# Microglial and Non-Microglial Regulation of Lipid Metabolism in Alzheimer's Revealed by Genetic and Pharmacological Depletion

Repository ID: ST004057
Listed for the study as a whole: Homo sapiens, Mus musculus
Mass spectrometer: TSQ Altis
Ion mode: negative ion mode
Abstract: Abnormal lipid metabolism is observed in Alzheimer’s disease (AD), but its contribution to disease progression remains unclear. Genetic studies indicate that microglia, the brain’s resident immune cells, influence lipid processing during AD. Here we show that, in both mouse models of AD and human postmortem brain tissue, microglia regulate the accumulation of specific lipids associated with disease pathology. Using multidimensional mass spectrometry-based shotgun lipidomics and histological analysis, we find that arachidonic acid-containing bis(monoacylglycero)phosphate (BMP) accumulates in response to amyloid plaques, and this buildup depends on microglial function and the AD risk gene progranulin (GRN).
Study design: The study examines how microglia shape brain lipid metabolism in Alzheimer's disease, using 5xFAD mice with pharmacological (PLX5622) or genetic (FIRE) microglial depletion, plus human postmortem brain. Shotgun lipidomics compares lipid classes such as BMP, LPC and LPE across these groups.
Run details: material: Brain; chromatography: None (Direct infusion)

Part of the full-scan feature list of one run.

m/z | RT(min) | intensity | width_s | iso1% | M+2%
969.4 | 0.65 | 4.3e4 | 16 | 93 | -
876.9 | 0.65 | 3.1e4 | 6 | - | -
811.1 | 0.67 | 1.3e5 | 9 | - | -
831.7 | 0.67 | 7.4e4 | 10 | - | -
630.1 | 0.67 | 7.0e4 | 34 | - | -
874.5 | 0.67 | 6.3e4 | 16 | - | -
607.3 | 0.67 | 6.3e4 | 6 | - | -
703.2 | 0.67 | 5.8e4 | 7 | - | -
853.5 | 0.67 | 5.2e4 | 6 | - | -
606.4 | 0.67 | 5.0e4 | 5 | - | -
649.8 | 0.67 | 4.9e4 | 15 | - | -
943.4 | 0.67 | 4.2e4 | 11 | - | -
904.9 | 0.67 | 4.0e4 | 6 | - | -
976.7 | 0.67 | 3.7e4 | 6 | - | -
981.5 | 0.67 | 2.6e4 | 5 | - | -
934.8 | 0.68 | 1.4e5 | 6 | - | -
753.3 | 0.68 | 9.3e4 | 6 | - | -
891.4 | 0.68 | 6.9e4 | 6 | - | -
661.0 | 0.68 | 6.2e4 | 14 | - | -
649.3 | 0.68 | 6.0e4 | 7 | - | -
674.2 | 0.68 | 5.7e4 | 9 | - | -
893.0 | 0.68 | 5.2e4 | 3 | - | -
986.7 | 0.68 | 5.2e4 | 22 | - | -
991.4 | 0.68 | 5.0e4 | 4 | 72 | -
895.0 | 0.68 | 4.9e4 | 7 | - | -
829.3 | 0.68 | 4.9e4 | 5 | - | -
948.3 | 0.68 | 4.3e4 | 26 | - | -
623.8 | 0.68 | 4.3e4 | 16 | - | -
989.5 | 0.68 | 4.1e4 | 4 | - | -
949.7 | 0.68 | 3.9e4 | 17 | - | -
995.5 | 0.68 | 3.8e4 | 13 | - | -
826.5 | 0.69 | 9.0e4 | 30 | - | -
741.8 | 0.69 | 8.2e4 | 6 | - | -
612.3 | 0.69 | 7.4e4 | 5 | - | -
714.5 | 0.69 | 6.4e4 | 9 | - | -
854.0 | 0.69 | 6.2e4 | 6 | - | -
618.3 | 0.69 | 5.6e4 | 13 | - | -
968.0 | 0.69 | 5.5e4 | 3 | - | -
638.1 | 0.69 | 5.3e4 | 23 | - | -
620.5 | 0.69 | 4.9e4 | 34 | - | -
